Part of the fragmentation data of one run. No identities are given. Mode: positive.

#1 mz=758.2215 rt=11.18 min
strong (>30%): 239.0941 281.0507 299.0623 355.0688 359.0280 415.0369
medium (5-30%): 225.0425 300.0609 341.0189 429.0896

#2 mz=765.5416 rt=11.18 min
strong (>30%): 765.5427
medium (5-30%): 300.0596 301.0604 361.0294 362.0303 417.0327 418.0363 424.2652 432.1006 705.3945

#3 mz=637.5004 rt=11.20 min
strong (>30%): 637.5022
medium (5-30%): 177.1789 259.2411 283.2661 505.2870
weak (<5%): 309.2535 370.3733 472.2914 556.4022 600.5839

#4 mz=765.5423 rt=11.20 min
strong (>30%): 299.0617 301.0570 361.0313 765.5422
medium (5-30%): 302.0608 303.0571 358.0651 360.0271 363.0265 705.4026

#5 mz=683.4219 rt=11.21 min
strong (>30%): 353.0927 453.2174 479.2337 557.2803 579.3564 605.3724 683.4286
medium (5-30%): 327.0828 431.1351 580.3718

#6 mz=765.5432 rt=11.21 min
strong (>30%): 301.0585 361.0253 416.0404 705.4033 765.5437
medium (5-30%): 281.0505 299.0625 357.0747 358.0688 417.0375

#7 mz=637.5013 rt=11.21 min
strong (>30%): 637.4974
medium (5-30%): 283.2672 293.2992 305.2994 362.1873 374.1996 471.2782 472.2991 505.2945 634.6233

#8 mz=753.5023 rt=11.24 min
strong (>30%): 299.0621 359.0259 415.0378 753.5086
medium (5-30%): 225.0447 281.0492 341.0215 355.0684 429.0850 475.0049

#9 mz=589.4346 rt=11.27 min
strong (>30%): 449.2810 589.4373
medium (5-30%): 227.1992 255.2229 255.2437 283.2648 309.1163 327.0022 556.5286 587.5575

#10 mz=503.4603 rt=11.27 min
strong (>30%): 223.1469
medium (5-30%): 185.0864 224.1505 324.1543 375.2323 422.8049 457.2781 473.3822 485.4743 501.3445

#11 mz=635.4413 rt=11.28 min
strong (>30%): 635.4449
medium (5-30%): 197.0820 231.0858 244.1494 255.2123 383.1492 509.2838 509.5271 620.4163 632.6091

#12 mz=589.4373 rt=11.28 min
strong (>30%): 227.1953 449.2820 589.4332
medium (5-30%): 171.1220 228.2154 255.2323 283.2654 309.1187 450.3346 587.5497

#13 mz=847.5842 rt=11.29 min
strong (>30%): 847.5861
medium (5-30%): 355.0759 845.5768
weak (<5%): 197.0825 207.0317 226.1042 341.0186 808.0001 817.5693 844.5644

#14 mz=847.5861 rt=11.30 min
strong (>30%): 847.5838
medium (5-30%): 197.0837 267.0059 355.0736 360.0245 373.0797 429.0857 845.5635
weak (<5%): 629.0554 799.7090

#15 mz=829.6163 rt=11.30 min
strong (>30%): 829.6119
medium (5-30%): 280.1173 307.2574 308.2680 355.0728 415.0300 705.3971 826.5701 827.6171 827.7419

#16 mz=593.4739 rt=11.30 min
strong (>30%): 593.4682
medium (5-30%): 181.0388 205.0431 271.2767 278.1776 424.3139 471.2757 509.2805 555.4621 591.4376

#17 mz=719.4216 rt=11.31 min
strong (>30%): 719.4153
medium (5-30%): 494.3324 551.3214 562.4061 594.3737 601.4838 603.4927 660.5246 699.4391 717.5451

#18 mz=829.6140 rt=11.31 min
strong (>30%): 829.6128
medium (5-30%): 210.0893 300.0534 308.2766 310.1285 438.7878 442.4138 549.4417 641.2594 697.4539

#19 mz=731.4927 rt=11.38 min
strong (>30%): 551.3303 607.3965 647.4230 648.4268 686.4384 687.4454 688.4438
medium (5-30%): 495.2584 692.4274 720.3782

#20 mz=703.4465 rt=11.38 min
strong (>30%): 685.4377 686.4415
medium (5-30%): 202.1084 259.1479 355.0679 579.3492 591.7999 687.4458 701.4058 701.5333

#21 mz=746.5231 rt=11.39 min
strong (>30%): 495.2624 551.3284 663.4539 685.4456 686.4313
medium (5-30%): 264.1329 552.3322 607.3799 608.3979 687.4460

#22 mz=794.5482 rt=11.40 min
strong (>30%): 551.3260 607.3890
medium (5-30%): 495.2586 496.2703 552.3259 607.4430 608.3925 609.3949 663.4492 664.4537

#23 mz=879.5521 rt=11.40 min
strong (>30%): 217.1060
medium (5-30%): 215.0905 218.1136 219.1175 445.2765 468.1275 519.3504 850.5246 875.6585 877.6053

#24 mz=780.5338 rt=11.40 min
strong (>30%): 307.2623 495.2672 551.3267 552.3275 607.3905 608.3865 663.4492
medium (5-30%): 496.2769 663.5037 720.4275

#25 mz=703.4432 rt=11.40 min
strong (>30%): 685.4404 686.4384 701.5463
medium (5-30%): 223.0687 301.0558 355.0719 356.0686 438.7798 542.3687 659.4995

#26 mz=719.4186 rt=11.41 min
strong (>30%): 495.2689 551.3278 607.3859 719.4194
medium (5-30%): 496.2644 552.3298 608.3911 663.4553 716.5780 717.5635

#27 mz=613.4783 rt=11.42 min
strong (>30%): 613.4801
medium (5-30%): 235.1635 240.0921 284.2589 285.0172 285.0530 299.0617 347.1683 357.0629 611.6113

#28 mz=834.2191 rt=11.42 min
strong (>30%): 299.0613 355.0717 356.0682
medium (5-30%): 223.0643 225.0403 281.0486 297.0834 359.0277 371.1086 429.0847

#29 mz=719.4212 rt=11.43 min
strong (>30%): 551.3256 719.4186
medium (5-30%): 495.2635 607.3833 608.3972 663.4522
weak (<5%): 552.3365 662.5511 715.6069 717.5368

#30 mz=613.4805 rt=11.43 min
strong (>30%): 613.4812
medium (5-30%): 167.9919 189.1860 281.0572 281.1743 284.2708 555.4377 569.0670 611.4394 611.5366

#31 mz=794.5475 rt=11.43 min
strong (>30%): 495.2740 551.3312 607.3890 663.4586
medium (5-30%): 257.2274 381.0137 552.3353 608.3983 720.3991 757.3557

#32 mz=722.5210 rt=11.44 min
strong (>30%): 495.2619 551.3267 552.3376 607.3918 608.3912 685.4415 719.4184 720.4204
medium (5-30%): 496.2726 664.4549

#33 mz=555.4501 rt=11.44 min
strong (>30%): 415.2933 555.4485
medium (5-30%): 223.0670 224.0723 279.1411 303.0156 305.1382 374.1687 402.2838 416.3001

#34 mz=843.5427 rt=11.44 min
strong (>30%): 503.2452 565.2426 566.2410
medium (5-30%): 197.0788 197.1315 201.1575 223.0653 299.0633 504.2473 567.2492

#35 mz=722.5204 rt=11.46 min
strong (>30%): 495.2620 551.3252 607.3909 685.4417 719.4204 720.4259
medium (5-30%): 552.3257 608.3900 663.4494 719.5242

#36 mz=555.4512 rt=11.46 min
strong (>30%): 415.2903 555.4481
medium (5-30%): 179.9891 223.0609 223.0901 224.0684 299.0628 356.0644 401.2784 402.2785

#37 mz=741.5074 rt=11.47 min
strong (>30%): 741.5104
medium (5-30%): 197.0793 311.2920 348.2556 489.3458 599.4978 615.5323 616.4977 685.4478 738.5242

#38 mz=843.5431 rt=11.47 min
strong (>30%): 565.2413 566.2437
medium (5-30%): 182.0815 201.1622 249.2219 265.1774 285.0193 311.3020 503.2494 504.2486

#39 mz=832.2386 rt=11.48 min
strong (>30%): 239.0975 299.0588 355.0708 356.0735 359.0287
medium (5-30%): 281.0495 344.9745 415.0383 829.6161 830.6238

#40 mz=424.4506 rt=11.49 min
strong (>30%): 424.4471
medium (5-30%): 180.9865 242.2492 368.3895 369.3814 370.3915
weak (<5%): 209.1514 400.1649 421.7108

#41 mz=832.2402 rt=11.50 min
strong (>30%): 239.0951 299.0613 355.0699 356.0718
medium (5-30%): 281.0528 359.0312 415.0359 429.0912 829.6102 830.6172

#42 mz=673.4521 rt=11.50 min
strong (>30%): 615.4982 671.4241 671.5259
medium (5-30%): 405.3389 535.4882 551.5073 616.5198 670.7100 671.5865 671.6253

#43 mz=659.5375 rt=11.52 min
strong (>30%): 187.1452 495.2640 512.3527 551.3304 589.4901 607.3880 641.5212 656.5486 657.5122 657.5479

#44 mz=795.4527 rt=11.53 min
strong (>30%): 795.4482
medium (5-30%): 225.1618 235.1017 670.4113 753.6490 763.5766 765.0670 791.5430 793.5485 793.5783

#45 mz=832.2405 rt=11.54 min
strong (>30%): 299.0612 355.0697
medium (5-30%): 239.0953 281.0509 300.0619 356.0702 357.0667 359.0295 415.0371 429.0878

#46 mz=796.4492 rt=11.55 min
strong (>30%): 192.0319 311.2933
medium (5-30%): 198.0870 243.1390 256.2420 262.2506 522.2549 549.2827 760.5326 793.5505

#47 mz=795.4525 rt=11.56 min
strong (>30%): 795.4464
medium (5-30%): 205.1597 229.0818 295.0675 311.2798 475.4022 671.4092 749.5472 778.6510 793.5142

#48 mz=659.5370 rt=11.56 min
strong (>30%): 659.5425
medium (5-30%): 187.1510 311.2661 313.2720 376.3920 434.2547 495.2707 551.3115 551.5166 589.4808

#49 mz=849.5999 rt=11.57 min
strong (>30%): 849.6000
medium (5-30%): 223.0594 286.0096 355.0661 359.0248 737.5201 791.5643 807.9929 818.5608 847.5777

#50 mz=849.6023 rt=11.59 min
strong (>30%): 847.5849 849.6004
medium (5-30%): 258.0625 285.0113 344.9830 362.0462 371.0954 409.2420 563.4119 808.0021

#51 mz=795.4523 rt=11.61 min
strong (>30%): 795.4532
medium (5-30%): 174.1411 197.0812 227.1985 236.1367 357.2142 361.0265 407.2508 735.6801 793.5511

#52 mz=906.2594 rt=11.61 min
strong (>30%): 239.1007 281.0521 299.0604 355.0709 356.0725 359.0246 373.0799 429.0927 430.0937
medium (5-30%): 221.0882

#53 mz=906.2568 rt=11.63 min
strong (>30%): 239.0954 281.0497 299.0627 300.0635 341.0149 355.0695 356.0735 359.0288 429.0905 430.0832

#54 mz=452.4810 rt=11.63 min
strong (>30%): 452.4828
medium (5-30%): 177.1647 186.0886 256.2638 284.2979 302.2974 316.2515 368.3963 393.9419 450.4818

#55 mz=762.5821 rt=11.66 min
strong (>30%): 762.5903
medium (5-30%): 197.0843 299.0635 355.0804 492.3150 594.3999 606.4685 650.4608 651.4677 760.5797

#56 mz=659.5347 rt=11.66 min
strong (>30%): 659.5358
medium (5-30%): 322.2593 416.2439 546.3771 551.3267 589.4761 641.5323 657.4324 657.5391 657.7822

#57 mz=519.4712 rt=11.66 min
strong (>30%): 519.4737
medium (5-30%): 167.9928 192.1853 223.1466 237.1691 444.4853 467.4730 516.3552

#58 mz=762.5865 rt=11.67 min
strong (>30%): 762.5848
medium (5-30%): 336.2204 359.0292 492.3289 494.3388 507.3150 607.4639 650.4652 651.4608 717.4329

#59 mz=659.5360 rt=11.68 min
strong (>30%): 659.5359
medium (5-30%): 195.1791 241.0658 269.2326 308.1360 341.2477 390.3890 495.2506 551.3330 589.4618

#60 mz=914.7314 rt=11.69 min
strong (>30%): 307.2646 309.2775
medium (5-30%): 225.0437 308.2620 335.2917 358.0616 361.0261 429.0917 912.2286 912.6298

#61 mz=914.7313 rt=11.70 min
strong (>30%): 307.2641 309.2783
medium (5-30%): 239.1004 242.1118 306.0171 308.2656 310.2837 311.1128 880.6238 911.5912

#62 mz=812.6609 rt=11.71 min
strong (>30%): 311.2974 809.4642 810.4785
medium (5-30%): 221.0861 247.2064 312.3031 355.0651 780.5544 809.5422 812.6552

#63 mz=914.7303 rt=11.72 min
strong (>30%): 307.2638 309.2811
medium (5-30%): 233.1862 308.2673 310.2845 356.0734 363.0201 683.4335 803.5845 912.1943

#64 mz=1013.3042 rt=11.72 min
strong (>30%): 237.0801 238.0797 299.0628 355.0715 356.0773 357.0722 359.0256 429.0900
medium (5-30%): 297.0818 371.1006

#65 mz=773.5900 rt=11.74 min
strong (>30%): 773.5874
medium (5-30%): 201.0283 292.2248 309.2789 312.2944 355.0713 491.3540 647.3931 769.8331 771.5054

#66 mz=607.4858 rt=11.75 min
strong (>30%): 215.0481 271.1105
medium (5-30%): 265.2116 272.1139 279.0323 280.2088 289.1319 299.1831 574.5609 605.6337

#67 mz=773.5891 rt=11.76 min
strong (>30%): 773.5972
medium (5-30%): 281.2410 299.0605 311.2913 312.2988 356.0750 359.0306 771.6261
weak (<5%): 319.1822 355.0657

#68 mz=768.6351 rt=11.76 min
strong (>30%): 311.2953
medium (5-30%): 265.1926 292.2358 312.2990 313.2979 765.5394 765.5832 766.5417
weak (<5%): 208.1371 554.0197

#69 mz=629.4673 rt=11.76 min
strong (>30%): 489.3118 629.4624
medium (5-30%): 207.1161 225.0415 283.2625 285.0071 426.3098 490.3181 627.4899 627.5659

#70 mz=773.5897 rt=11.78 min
strong (>30%): 773.5853
medium (5-30%): 311.2967 312.2977 313.3016 725.9819 770.6107
weak (<5%): 341.0144 649.3170 714.5251 719.6066

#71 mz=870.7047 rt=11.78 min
strong (>30%): 307.2625 309.2776
medium (5-30%): 190.9055 308.2634 310.2839 311.2987 323.2957 354.3135 594.2909 868.6118

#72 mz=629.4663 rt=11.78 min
strong (>30%): 489.3051 629.4666
medium (5-30%): 226.0377 349.1437 355.0590 356.0703 371.1044 626.4092 627.4880 627.5651

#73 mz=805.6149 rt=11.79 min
strong (>30%): 683.4242 684.4268 805.6174
medium (5-30%): 557.2648 709.4267 710.4324 787.4902 788.4821 789.4774 803.6374

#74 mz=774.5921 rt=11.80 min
strong (>30%): 774.5907
medium (5-30%): 281.2471 287.0821 299.0626 313.3071 359.0327 363.2512 461.3392 696.9539 772.5004

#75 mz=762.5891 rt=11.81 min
strong (>30%): 762.5861
medium (5-30%): 538.3412 650.4648 651.4738
weak (<5%): 270.0897 352.1335 380.2061 400.2469 584.3768 688.5160

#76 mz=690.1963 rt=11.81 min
strong (>30%): 342.0179 343.0156 357.0691 359.0296 360.0301 361.0291 362.0256 431.0886
medium (5-30%): 239.0946 344.0171

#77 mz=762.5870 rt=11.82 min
strong (>30%): 650.4598 762.5867
medium (5-30%): 334.1371 448.3355 604.4537 651.4651
weak (<5%): 207.1038 502.3183 538.3253 548.3978

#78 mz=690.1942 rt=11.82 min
strong (>30%): 227.0388 239.0959 241.0922 343.0174 344.0151 357.0660 359.0287 360.0291 361.0267 362.0262

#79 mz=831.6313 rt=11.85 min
strong (>30%): 831.6305
medium (5-30%): 285.0977 308.2720 309.2744
weak (<5%): 221.0798 299.0608 393.2256 407.3666 564.4764 773.5848

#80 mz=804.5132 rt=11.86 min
strong (>30%): 557.2818 683.4255 684.4280 709.4397 787.4834 788.4951
medium (5-30%): 283.2646 583.2863 661.3478 710.4417

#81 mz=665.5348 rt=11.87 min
strong (>30%): 665.5347
medium (5-30%): 219.1733 220.1749 301.0673 483.2597 496.2565 522.3425 552.3239 604.4998 663.4592

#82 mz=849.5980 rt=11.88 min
strong (>30%): 545.3164 614.4003 831.5887 847.5957 849.5957
medium (5-30%): 613.3909 655.4266 681.4424 817.5685 832.5916

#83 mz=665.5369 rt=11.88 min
strong (>30%): 665.5334
medium (5-30%): 177.1245 195.1069 219.1718 243.0856 301.0596 302.0681 601.9740 663.5411 663.6663

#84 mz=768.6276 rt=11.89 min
strong (>30%): 311.2922
medium (5-30%): 241.1954 361.2421 627.4256 659.5310 728.3491 739.4280 750.5798 765.4423 766.5503

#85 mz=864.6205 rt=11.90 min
strong (>30%): 227.0234 309.2763 655.5420 773.5814 809.4641 862.5613 864.6303
medium (5-30%): 177.1668 231.0587 656.5482

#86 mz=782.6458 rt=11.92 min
strong (>30%): 307.2625 309.2773
medium (5-30%): 277.2066 308.2639 310.2817 311.2931 321.1339 505.2496 576.5248 711.5813

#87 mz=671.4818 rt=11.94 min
strong (>30%): 603.4932 604.4940 605.4982
medium (5-30%): 269.0680 297.3005 300.2927 420.4043 502.3365 588.2394 669.4324

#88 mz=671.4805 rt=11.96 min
strong (>30%): 603.4950 604.4977
medium (5-30%): 175.1340 303.2090 431.2205 605.5024 606.5019 615.4955 667.5550 669.5556

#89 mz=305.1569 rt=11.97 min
strong (>30%): 305.1547
medium (5-30%): 235.0770 253.9020 303.1876 303.2460
weak (<5%): 261.1248

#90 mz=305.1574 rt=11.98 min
strong (>30%): 305.1562
medium (5-30%): 204.8681 221.8650 233.8973 242.8699 243.8873 261.1990 303.1470
weak (<5%): 249.1085

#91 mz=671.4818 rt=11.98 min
strong (>30%): 603.4962 604.5009
medium (5-30%): 172.1434 251.0833 274.1281 570.5505 611.3919 613.5615 667.4574 669.5055

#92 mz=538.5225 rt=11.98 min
strong (>30%): 282.2758
medium (5-30%): 187.0924 254.2449 255.2609 283.2784 299.0635 299.3143 310.2995 352.3057 536.4425

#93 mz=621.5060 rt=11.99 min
strong (>30%): 215.0459 621.5065
medium (5-30%): 181.1084 207.1078 315.0680 339.2912 366.3655 395.2420 619.3586 619.4424

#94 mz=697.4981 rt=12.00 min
strong (>30%): 629.5043
medium (5-30%): 388.1414 405.3482 454.2252 537.3175 552.3622 565.3326 608.3972 630.5027 693.7343

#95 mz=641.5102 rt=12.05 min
strong (>30%): 641.5138
medium (5-30%): 201.0298 279.1060 312.2987 639.6541
weak (<5%): 271.1053 347.3161 411.2362 597.0437 638.4457

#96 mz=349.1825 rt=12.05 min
strong (>30%): 349.1847
medium (5-30%): 220.1815 290.1328 290.1588 292.2020 292.2270 319.1385 328.2860
weak (<5%): 306.0114 347.3422

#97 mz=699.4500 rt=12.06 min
strong (>30%): 699.4518
medium (5-30%): 355.0741 359.0396 394.3045 536.4828 598.4964 599.4984 629.5160 630.5089 697.6111

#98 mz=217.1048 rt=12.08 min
strong (>30%): 217.1045
medium (5-30%): 173.1149 187.1322 200.0933 201.0957 202.1270

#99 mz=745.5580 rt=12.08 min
strong (>30%): 743.5780 745.5583
medium (5-30%): 195.0026 629.5206 633.4308
weak (<5%): 240.0573 516.3698 603.5287 634.4312 675.4554

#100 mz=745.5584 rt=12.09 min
strong (>30%): 743.5826 745.5612
medium (5-30%): 195.0024 521.3089 633.4353 634.4431
weak (<5%): 603.5331 629.5257 635.4462 743.4330

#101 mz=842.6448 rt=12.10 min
strong (>30%): 842.6462
medium (5-30%): 619.5228 840.6382
weak (<5%): 197.0839 218.1219 313.2670 314.0905 351.2979 730.5145 839.5115

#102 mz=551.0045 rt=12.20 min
strong (>30%): 273.9977 293.8721 319.9836 332.1786 349.2170 424.9875 486.2252 518.9841 545.9573 549.2914

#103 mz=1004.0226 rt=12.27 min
strong (>30%): 943.9783
medium (5-30%): 274.9495 520.9235 615.2610 640.3209 721.9420 815.8564 872.7076 944.9934 963.4483

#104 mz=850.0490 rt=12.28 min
strong (>30%): 807.9973
medium (5-30%): 254.0786 290.3109 368.2591 622.2926 691.6177 772.6407 809.0081 809.9309 813.7952

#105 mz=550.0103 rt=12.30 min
strong (>30%): 268.9125 368.7687 372.3161 383.9833 384.4662 428.2602 443.9062 449.6790 453.9675 538.6918

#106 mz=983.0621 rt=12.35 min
strong (>30%): 922.0105
medium (5-30%): 174.9508 214.9313 449.7746 587.0262 719.2429 746.6049 788.5046 799.2437 922.9967

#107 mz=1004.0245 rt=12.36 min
strong (>30%): 943.9914 944.9914
medium (5-30%): 211.9778 230.9036 250.9361 520.0189 590.7292 614.3224 774.5407 922.0075

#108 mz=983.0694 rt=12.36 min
strong (>30%): 922.0103 923.0146
medium (5-30%): 298.9415 463.1427 669.1660 770.8473 777.1367 784.5637 941.1436 943.9969

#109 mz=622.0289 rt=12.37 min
strong (>30%): 622.0251
medium (5-30%): 284.3286 288.9312 334.8020 413.7819 413.9899 420.2401 439.6909 458.7031 493.3818

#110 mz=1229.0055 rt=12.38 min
strong (>30%): 209.9752 210.9660 230.8929 252.8667 921.9987 923.0376 980.2057 996.3120 1033.8691 1046.4412

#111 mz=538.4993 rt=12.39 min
strong (>30%): 310.7846 374.9614 385.9698 395.8021 403.1333 409.8245 428.4682 433.4791 453.2069 481.7739

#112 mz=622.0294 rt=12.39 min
strong (>30%): 622.0309
medium (5-30%): 180.9642 339.3745 346.8564 379.3974 391.2738 534.5930 539.9936 540.0309 564.4221

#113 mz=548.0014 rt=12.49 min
strong (>30%): 228.0072 340.3183 355.9740 369.9829 378.9288 395.4803 410.8583 434.9762 475.0145 544.2517

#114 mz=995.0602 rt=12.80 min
strong (>30%): 922.0085
medium (5-30%): 314.1123 325.2386 410.0345 513.1619 604.3769 628.7870 638.7196 770.9761 923.0134

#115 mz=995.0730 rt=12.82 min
strong (>30%): 922.0137 923.0153
medium (5-30%): 408.0329 532.8323 532.9028 621.8355 745.0084 813.7585 864.5960 922.4821

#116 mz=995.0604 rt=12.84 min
strong (>30%): 922.0081 923.0142
medium (5-30%): 344.8397 359.4053 402.3920 656.8220 756.0732 756.6501 808.6660 924.0394

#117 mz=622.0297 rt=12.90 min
strong (>30%): 622.0240
medium (5-30%): 267.1814 331.8783 339.2180 393.9660 401.0107 475.9890 477.9891 540.0099 558.0226

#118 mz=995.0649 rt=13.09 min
strong (>30%): 922.0118
medium (5-30%): 305.2017 514.9077 664.9654 732.6550 811.7406 818.8703 823.8215 922.9986 958.7162

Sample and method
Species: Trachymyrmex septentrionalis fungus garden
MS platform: maXis
Material: fungus garden
Extract: dichloromethane/methanol
Method: C18 reversed phase, ESI, maXis Q-TOF
Project: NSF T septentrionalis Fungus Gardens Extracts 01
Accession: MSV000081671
